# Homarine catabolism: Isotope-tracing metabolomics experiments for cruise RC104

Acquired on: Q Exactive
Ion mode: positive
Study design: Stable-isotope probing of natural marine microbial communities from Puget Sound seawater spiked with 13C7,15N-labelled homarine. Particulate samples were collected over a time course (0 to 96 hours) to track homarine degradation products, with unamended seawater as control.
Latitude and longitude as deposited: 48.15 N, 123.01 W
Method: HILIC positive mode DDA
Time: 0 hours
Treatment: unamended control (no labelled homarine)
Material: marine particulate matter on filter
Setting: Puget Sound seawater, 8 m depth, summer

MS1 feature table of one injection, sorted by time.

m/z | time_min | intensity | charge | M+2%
216.0950 | 8.49 | 8.8e3 | - | -
244.9441 | 8.49 | 8.2e3 | - | -
126.8953 | 8.51 | 3.4e4 | - | -
224.9482 | 8.51 | 1.8e4 | - | -
83.0656 | 8.51 | 1.6e4 | - | -
204.1051 | 8.51 | 1.5e4 | - | -
165.9237 | 8.51 | 1.3e4 | - | -
95.0859 | 8.51 | 1.1e4 | - | -
142.8691 | 8.51 | 9.4e3 | - | -
140.8711 | 8.51 | 8.6e3 | - | -
215.0884 | 8.51 | 8.2e3 | - | -
140.1068 | 8.51 | 6.6e3 | - | -
268.9742 | 8.51 | 6.5e3 | - | -
147.9730 | 8.53 | 1.4e4 | - | -
356.1908 | 8.53 | 1.4e4 | - | -
228.2067 | 8.53 | 1.1e4 | - | -
127.0502 | 8.53 | 1.0e4 | - | -
113.0711 | 8.53 | 8.9e3 | - | -
71.0691 | 8.53 | 8.5e3 | - | -
151.0963 | 8.53 | 8.2e3 | - | -
186.1123 | 8.53 | 8.0e3 | - | -
157.0283 | 8.55 | 2.3e4 | - | -
60.0580 | 8.55 | 2.0e4 | - | -
339.8321 | 8.55 | 1.1e4 | - | -
229.1989 | 8.55 | 1.0e4 | - | -
200.9333 | 8.55 | 9.6e3 | - | -
445.7360 | 8.55 | 9.5e3 | - | -
109.1014 | 8.55 | 9.4e3 | - | -
179.0635 | 8.55 | 7.7e3 | - | -
135.1015 | 8.55 | 7.1e3 | - | -
118.1227 | 8.55 | 6.7e3 | - | -
241.9597 | 8.58 | 3.5e4 | - | -
243.9577 | 8.58 | 3.5e4 | - | -
83.0561 | 8.58 | 1.8e4 | - | -
157.1698 | 8.58 | 1.2e4 | - | -
425.7873 | 8.58 | 1.1e4 | - | -
126.0774 | 8.58 | 1.1e4 | - | -
443.7381 | 8.58 | 1.1e4 | - | -
143.0704 | 8.60 | 2.8e4 | - | -
116.9846 | 8.60 | 1.6e4 | - | -
162.9843 | 8.60 | 1.6e4 | - | -
395.7583 | 8.60 | 1.4e4 | - | -
301.8815 | 8.60 | 8.7e3 | - | -
315.8449 | 8.60 | 8.7e3 | - | -
310.8893 | 8.60 | 7.6e3 | - | -
341.8301 | 8.63 | 1.5e4 | - | -
114.9867 | 8.63 | 1.4e4 | - | -
167.9216 | 8.63 | 1.3e4 | - | -
93.0218 | 8.63 | 1.2e4 | - | -
358.2006 | 8.63 | 7.8e3 | - | -
244.1905 | 8.63 | 7.6e3 | - | -
88.0398 | 8.63 | 6.6e3 | - | -
83.0748 | 8.63 | 6.4e3 | - | -
100.0396 | 8.65 | 3.2e4 | - | -
281.9082 | 8.65 | 2.2e4 | - | -
399.7541 | 8.65 | 1.9e4 | - | -
185.0919 | 8.65 | 1.9e4 | - | -
95.0495 | 8.65 | 1.6e4 | - | -
180.1113 | 8.65 | 1.1e4 | - | -
91.1234 | 8.65 | 8.1e3 | - | -
344.7875 | 8.65 | 7.5e3 | - | -
441.7402 | 8.65 | 7.4e3 | - | -
123.1168 | 8.65 | 6.5e3 | - | -
138.9687 | 8.65 | 6.4e3 | - | -
142.6395 | 8.67 | 1.4e4 | - | -
143.5252 | 8.67 | 1.3e4 | - | -
150.1009 | 8.67 | 1.2e4 | - | -
213.0932 | 8.67 | 9.6e3 | - | -
605.7430 | 8.67 | 8.7e3 | - | -
167.1541 | 8.67 | 8.7e3 | - | -
349.8837 | 8.67 | 8.2e3 | - | -
423.7894 | 8.67 | 8.2e3 | - | -
402.7116 | 8.67 | 7.9e3 | - | -
285.9040 | 8.69 | 3.0e4 | - | -
397.7562 | 8.69 | 2.2e4 | - | -
198.1123 | 8.69 | 1.1e4 | - | -
102.0552 | 8.69 | 1.1e4 | - | -
312.8872 | 8.69 | 9.3e3 | - | -
242.8797 | 8.69 | 9.0e3 | - | -
220.1693 | 8.69 | 7.5e3 | - | -
187.1262 | 8.69 | 7.3e3 | - | -
102.0916 | 8.71 | 3.3e4 | - | -
206.1385 | 8.71 | 2.3e4 | - | -
186.0421 | 8.71 | 2.0e4 | - | -
290.8594 | 8.71 | 1.8e4 | - | -
248.9902 | 8.71 | 1.4e4 | - | -
117.0660 | 8.71 | 1.1e4 | - | -
355.3677 | 8.71 | 1.0e4 | - | -
202.9312 | 8.71 | 1.0e4 | - | -
181.0475 | 8.71 | 1.0e4 | - | -
159.0650 | 8.71 | 1.0e4 | - | -
190.0497 | 8.71 | 6.5e3 | - | -
448.6935 | 8.71 | 6.4e3 | - | -
471.3535 | 8.73 | 2.1e4 | - | -
208.1694 | 8.73 | 1.4e4 | - | -
299.8836 | 8.73 | 1.3e4 | - | -
107.0606 | 8.73 | 1.2e4 | - | -
346.7854 | 8.73 | 1.1e4 | - | -
309.8716 | 8.75 | 1.1e4 | - | -
172.0367 | 8.75 | 1.1e4 | - | -
133.0971 | 8.75 | 7.3e3 | - | -
165.0638 | 8.78 | 2.7e4 | - | -
223.0962 | 8.78 | 1.5e4 | - | -
286.8636 | 8.78 | 1.5e4 | - | -
141.1384 | 8.78 | 7.4e3 | - | -
140.0374 | 8.80 | 2.3e4 | - | -
425.0125 | 8.80 | 2.2e4 | - | -
60.0581 | 8.80 | 1.9e4 | - | -
102.0222 | 8.80 | 7.2e3 | - | -
149.0936 | 8.80 | 7.2e3 | - | -
83.0658 | 8.82 | 1.3e4 | - | -
226.1799 | 8.82 | 1.0e4 | - | -
172.1806 | 8.82 | 6.9e3 | - | -
147.9835 | 8.82 | 6.9e3 | - | -
228.0798 | 8.84 | 3.0e4 | - | -
161.0959 | 8.84 | 2.8e4 | - | -
183.0624 | 8.84 | 1.0e4 | - | -
256.0787 | 8.84 | 9.1e3 | - | -
158.0963 | 8.84 | 8.4e3 | - | -
161.0999 | 8.87 | 3.2e4 | - | -
135.0300 | 8.87 | 2.1e4 | - | -
153.0405 | 8.87 | 1.4e4 | - | -
95.0491 | 8.87 | 1.1e4 | - | -
215.0880 | 8.87 | 1.1e4 | - | -
192.1746 | 8.87 | 1.1e4 | - | -
196.0966 | 8.87 | 9.8e3 | - | -
84.0578 | 8.89 | 2.6e4 | - | -
423.0145 | 8.89 | 2.3e4 | - | -
184.0442 | 8.89 | 1.9e4 | - | -
189.1595 | 8.89 | 1.5e4 | - | -
195.1227 | 8.89 | 1.2e4 | - | -
222.1122 | 8.89 | 1.1e4 | - | -
226.9856 | 8.89 | 1.1e4 | - | -
110.0351 | 8.89 | 1.0e4 | - | -
104.1073 | 8.89 | 1.0e4 | - | -
139.0725 | 8.89 | 1.0e4 | - | -
213.0933 | 8.89 | 8.7e3 | - | -
190.0498 | 8.89 | 8.7e3 | - | -
155.1177 | 8.89 | 7.8e3 | - | -
220.1693 | 8.89 | 7.5e3 | - | -
288.2892 | 8.89 | 7.4e3 | - | -
184.1330 | 8.89 | 7.3e3 | - | -
122.0312 | 8.91 | 3.1e4 | - | -
126.0412 | 8.91 | 2.6e4 | - | -
188.1279 | 8.91 | 2.1e4 | - | -
246.9923 | 8.91 | 1.6e4 | - | -
265.1377 | 8.91 | 1.5e4 | - | -
217.0885 | 8.91 | 1.5e4 | - | -
179.0847 | 8.91 | 1.2e4 | - | -
229.1989 | 8.91 | 9.4e3 | - | -
261.0387 | 8.91 | 8.5e3 | - | -
143.0549 | 8.91 | 8.0e3 | - | -
296.0452 | 8.91 | 7.4e3 | - | -
350.8491 | 8.91 | 7.0e3 | - | -
332.9234 | 8.93 | 8.4e3 | - | -
123.0489 | 8.95 | 1.6e4 | - | -
95.0495 | 8.95 | 1.6e4 | - | -
244.1904 | 8.95 | 9.4e3 | - | -
190.0894 | 8.95 | 8.4e3 | - | -
349.7430 | 8.95 | 7.8e3 | - | -
159.1571 | 8.98 | 3.1e4 | - | -
182.0313 | 8.98 | 2.7e4 | - | -
129.1022 | 8.98 | 2.7e4 | - | -
143.0106 | 8.98 | 1.8e4 | - | -
176.1432 | 8.98 | 6.9e3 | - | -
285.9704 | 9.00 | 1.6e4 | - | -
173.0919 | 9.00 | 1.4e4 | - | -
167.0535 | 9.00 | 1.2e4 | - | -
228.9836 | 9.00 | 1.1e4 | - | -
330.9255 | 9.00 | 1.0e4 | - | -
392.2870 | 9.00 | 1.0e4 | - | -
121.0886 | 9.00 | 1.0e4 | - | -
324.2164 | 9.00 | 9.8e3 | - | -
311.9373 | 9.00 | 9.6e3 | - | -
222.1085 | 9.00 | 8.2e3 | - | -
204.0864 | 9.00 | 7.3e3 | - | -
165.0637 | 9.02 | 3.0e4 | - | -
60.0581 | 9.02 | 1.7e4 | - | -
202.9663 | 9.02 | 1.4e4 | - | -
421.0165 | 9.02 | 8.9e3 | - | -
209.0518 | 9.02 | 8.9e3 | - | -
184.1807 | 9.02 | 6.8e3 | - | -
275.1750 | 9.02 | 6.7e3 | - | -
304.8392 | 9.02 | 6.6e3 | - | -
171.0762 | 9.04 | 1.8e4 | - | -
102.0552 | 9.04 | 1.2e4 | - | -
140.0148 | 9.04 | 7.2e3 | - | -
168.1018 | 9.04 | 7.0e3 | - | -
123.0072 | 9.06 | 9.6e3 | - | -
244.2632 | 9.06 | 8.2e3 | - | -
270.1477 | 9.06 | 8.0e3 | - | -
183.9217 | 9.06 | 7.5e3 | - | -
142.0540 | 9.08 | 3.0e4 | - | -
229.9777 | 9.08 | 2.7e4 | - | -
288.8615 | 9.08 | 2.7e4 | - | -
124.0375 | 9.08 | 2.4e4 | - | -
226.1071 | 9.08 | 1.2e4 | - | -
143.0301 | 9.08 | 8.2e3 | - | -
89.0601 | 9.08 | 6.4e3 | - | -
197.0394 | 9.11 | 3.5e4 | - | -
186.9536 | 9.11 | 3.1e4 | - | -
198.0793 | 9.11 | 1.3e4 | - | -
138.0273 | 9.11 | 1.2e4 | - | -
173.1283 | 9.11 | 8.6e3 | - | -
260.9215 | 9.11 | 8.6e3 | - | -
101.0255 | 9.11 | 8.3e3 | - | -
239.1422 | 9.11 | 7.9e3 | - | -
91.1234 | 9.11 | 7.7e3 | - | -
288.2892 | 9.11 | 7.6e3 | - | -
159.0303 | 9.11 | 6.9e3 | - | -
183.0283 | 9.13 | 3.5e4 | - | -
84.0579 | 9.13 | 3.1e4 | - | -
299.1597 | 9.13 | 1.4e4 | - | -
244.9440 | 9.13 | 1.4e4 | - | -
140.9970 | 9.13 | 1.1e4 | - | -
195.1211 | 9.13 | 8.8e3 | - | -
84.0813 | 9.13 | 8.4e3 | - | -
349.8839 | 9.13 | 7.3e3 | - | -
231.9827 | 9.13 | 6.8e3 | - | -
244.1176 | 9.16 | 1.7e4 | - | -
241.0186 | 9.16 | 1.4e4 | - | -
204.9643 | 9.16 | 1.3e4 | - | -
169.0606 | 9.16 | 1.1e4 | - | -
179.0538 | 9.16 | 1.1e4 | - | -
83.0560 | 9.16 | 1.0e4 | - | -
347.8860 | 9.16 | 9.9e3 | - | -
102.5358 | 9.16 | 8.0e3 | - | -
118.0351 | 9.16 | 7.5e3 | - | -
304.2478 | 9.16 | 7.5e3 | - | -
120.0656 | 9.16 | 7.3e3 | - | -
209.0518 | 9.16 | 7.3e3 | - | -
175.1157 | 9.16 | 6.7e3 | - | -
359.2725 | 9.16 | 6.6e3 | - | -
184.9557 | 9.18 | 3.3e4 | - | -
239.0211 | 9.18 | 2.8e4 | - | -
226.9828 | 9.18 | 2.3e4 | - | -
283.9726 | 9.18 | 1.7e4 | - | -
164.0916 | 9.18 | 1.5e4 | - | -
155.9817 | 9.18 | 1.4e4 | - | -
131.1178 | 9.18 | 1.4e4 | - | -
128.9535 | 9.18 | 1.3e4 | - | -
242.9462 | 9.18 | 1.3e4 | - | -
289.1753 | 9.18 | 1.3e4 | - | -
120.9723 | 9.18 | 1.1e4 | - | -
136.0214 | 9.18 | 1.0e4 | - | -
185.9196 | 9.18 | 1.0e4 | - | -
142.1225 | 9.18 | 8.6e3 | - | -
221.0231 | 9.18 | 8.4e3 | - | -
375.8793 | 9.18 | 7.5e3 | - | -
142.0479 | 9.18 | 6.8e3 | - | -
116.0021 | 9.20 | 1.7e4 | - | -
427.0104 | 9.20 | 8.4e3 | - | -
272.1424 | 9.20 | 7.0e3 | - | -
206.1021 | 9.20 | 6.8e3 | - | -
164.9812 | 9.20 | 6.8e3 | - | -
358.2695 | 9.23 | 2.1e4 | - | -
225.0204 | 9.23 | 2.0e4 | - | -
182.0773 | 9.23 | 2.0e4 | - | -
187.1439 | 9.23 | 1.6e4 | - | -
154.1337 | 9.23 | 1.2e4 | - | -
147.0844 | 9.23 | 1.1e4 | - | -
144.0654 | 9.23 | 1.1e4 | - | -
196.0802 | 9.23 | 9.7e3 | - | -
140.0667 | 9.23 | 8.7e3 | - | -
185.0919 | 9.23 | 8.1e3 | - | -
284.9877 | 9.23 | 6.8e3 | - | -
190.0497 | 9.23 | 6.6e3 | - | -
168.0598 | 9.25 | 1.8e4 | - | -
269.0102 | 9.25 | 1.6e4 | - | -
299.8837 | 9.25 | 8.5e3 | - | -
136.9708 | 9.25 | 7.4e3 | - | -
167.0430 | 9.25 | 7.3e3 | - | -
140.0148 | 9.25 | 7.1e3 | - | -
288.9337 | 9.25 | 6.3e3 | - | -
125.0445 | 9.27 | 2.7e4 | - | -
192.1745 | 9.27 | 9.8e3 | - | -
156.0784 | 9.29 | 3.4e4 | - | -
125.0196 | 9.29 | 1.3e4 | - | -
213.0944 | 9.29 | 1.2e4 | - | -
193.1334 | 9.29 | 9.2e3 | - | -
199.0059 | 9.29 | 8.4e3 | - | -
167.1541 | 9.29 | 6.8e3 | - | -
98.9845 | 9.31 | 2.3e4 | - | -
176.1279 | 9.31 | 2.0e4 | - | -
95.0495 | 9.31 | 2.0e4 | - | -
84.0118 | 9.31 | 1.4e4 | - | -
83.0151 | 9.31 | 1.3e4 | - | -
102.0222 | 9.31 | 1.1e4 | - | -
109.0762 | 9.34 | 3.2e4 | - | -
167.0493 | 9.34 | 1.9e4 | - | -
160.1331 | 9.34 | 1.4e4 | - | -
224.0948 | 9.34 | 1.4e4 | - | -
143.0550 | 9.34 | 9.8e3 | - | -
117.1024 | 9.34 | 9.8e3 | - | -
154.5829 | 9.34 | 9.0e3 | - | -
303.9363 | 9.34 | 8.2e3 | - | -
220.1694 | 9.34 | 7.5e3 | - | -
128.0707 | 9.34 | 7.3e3 | - | -
223.0500 | 9.34 | 6.3e3 | - | -
140.0211 | 9.36 | 3.3e4 | - | -
110.0841 | 9.36 | 2.2e4 | - | -
180.9988 | 9.36 | 9.3e3 | - | -
242.9143 | 9.36 | 8.9e3 | - | -
137.0708 | 9.36 | 7.8e3 | - | -
155.5821 | 9.36 | 7.7e3 | - | -
219.1336 | 9.36 | 7.7e3 | - | -
65.0267 | 9.36 | 7.5e3 | - | -
179.0636 | 9.36 | 6.6e3 | - | -
198.9968 | 9.39 | 2.3e4 | - | -
196.0637 | 9.39 | 1.8e4 | - | -
240.0232 | 9.39 | 1.7e4 | - | -
153.0900 | 9.39 | 1.3e4 | - | -
244.9120 | 9.39 | 1.2e4 | - | -
536.1647 | 9.39 | 6.7e3 | - | -
196.0967 | 9.41 | 2.8e4 | - | -
161.0959 | 9.41 | 2.2e4 | - | -
237.9589 | 9.41 | 2.1e4 | - | -
200.9941 | 9.41 | 1.4e4 | - | -
184.0566 | 9.41 | 1.1e4 | - | -
214.9743 | 9.41 | 1.0e4 | - | -
117.1136 | 9.41 | 8.6e3 | - | -
201.1960 | 9.43 | 1.5e4 | - | -
252.1438 | 9.43 | 1.2e4 | - | -
270.1479 | 9.43 | 1.0e4 | - | -
102.5358 | 9.43 | 8.3e3 | - | -
242.0205 | 9.43 | 8.1e3 | - | -
192.1228 | 9.45 | 3.4e4 | - | -
176.1280 | 9.45 | 2.4e4 | - | -
60.0580 | 9.45 | 1.4e4 | - | -
89.0795 | 9.45 | 1.3e4 | - | -
261.1439 | 9.45 | 9.8e3 | - | -
292.2303 | 9.45 | 9.5e3 | - | -
263.9096 | 9.45 | 8.2e3 | - | -
251.9332 | 9.45 | 7.3e3 | - | -
138.9734 | 9.45 | 6.4e3 | - | -
354.0882 | 9.45 | 6.3e3 | - | -
241.9539 | 9.47 | 1.1e4 | - | -
140.0106 | 9.47 | 9.5e3 | - | -
255.9341 | 9.47 | 8.8e3 | - | -
131.0815 | 9.47 | 8.5e3 | - | -
109.1014 | 9.47 | 8.0e3 | - | -
236.0736 | 9.47 | 7.1e3 | - | -
371.3262 | 9.47 | 6.4e3 | - | -
155.0102 | 9.49 | 3.5e4 | - | -
239.9566 | 9.52 | 2.6e4 | - | -
95.0495 | 9.52 | 1.7e4 | - | -
145.0970 | 9.52 | 1.5e4 | - | -
240.1087 | 9.52 | 8.4e3 | - | -
263.1598 | 9.54 | 1.4e4 | - | -
114.0551 | 9.54 | 8.6e3 | - | -
245.1492 | 9.54 | 7.8e3 | - | -
198.9303 | 9.54 | 6.7e3 | - | -
215.0885 | 9.57 | 1.5e4 | - | -
215.0429 | 9.57 | 1.3e4 | - | -
294.8845 | 9.57 | 9.4e3 | - | -
107.0898 | 9.57 | 8.3e3 | - | -
146.0922 | 9.59 | 2.6e4 | - | -
182.1175 | 9.59 | 9.7e3 | - | -
156.1018 | 9.61 | 3.1e4 | - | -
80.9484 | 9.61 | 1.4e4 | - | -
335.8763 | 9.61 | 8.3e3 | - | -
205.0403 | 9.61 | 7.3e3 | - | -
95.0495 | 9.64 | 2.1e4 | - | -
188.0916 | 9.64 | 7.2e3 | - | -
151.0963 | 9.64 | 6.4e3 | - | -
116.1265 | 9.66 | 2.0e4 | - | -
170.0480 | 9.66 | 1.8e4 | - | -
247.1003 | 9.66 | 1.2e4 | - | -
237.1958 | 9.66 | 6.8e3 | - | -
333.8790 | 9.68 | 9.3e3 | - | -
583.4536 | 9.68 | 7.8e3 | - | -
181.1626 | 9.68 | 6.8e3 | - | -
184.1331 | 9.70 | 2.0e4 | - | -
116.9846 | 9.70 | 1.1e4 | - | -
286.9761 | 9.70 | 6.5e3 | - | -
186.1123 | 9.73 | 2.1e4 | - | -
157.0970 | 9.73 | 1.8e4 | - | -
145.0988 | 9.73 | 9.3e3 | - | -
160.0177 | 9.73 | 9.2e3 | - | -
128.0706 | 9.73 | 8.9e3 | - | -
143.0675 | 9.73 | 7.8e3 | - | -
303.9029 | 9.73 | 7.5e3 | - | -
115.0948 | 9.73 | 7.5e3 | - | -
229.1988 | 9.73 | 6.6e3 | - | -
173.1284 | 9.75 | 9.4e3 | - | -
114.9867 | 9.75 | 9.3e3 | - | -
94.0529 | 9.75 | 7.3e3 | - | -
182.0939 | 9.77 | 3.3e4 | - | -
152.0738 | 9.77 | 2.0e4 | - | -
763.0064 | 9.77 | 1.2e4 | - | -
167.1541 | 9.77 | 8.2e3 | - | -
755.0188 | 9.79 | 3.2e4 | - | -
303.1546 | 9.79 | 2.6e4 | - | -
260.1490 | 9.79 | 1.9e4 | - | -
172.1330 | 9.79 | 1.7e4 | - | -
214.0643 | 9.79 | 8.8e3 | - | -
292.8874 | 9.79 | 8.7e3 | - | -
315.1545 | 9.82 | 1.5e4 | - | -
95.0493 | 9.84 | 2.0e4 | - | -
242.2224 | 9.84 | 1.8e4 | - | -
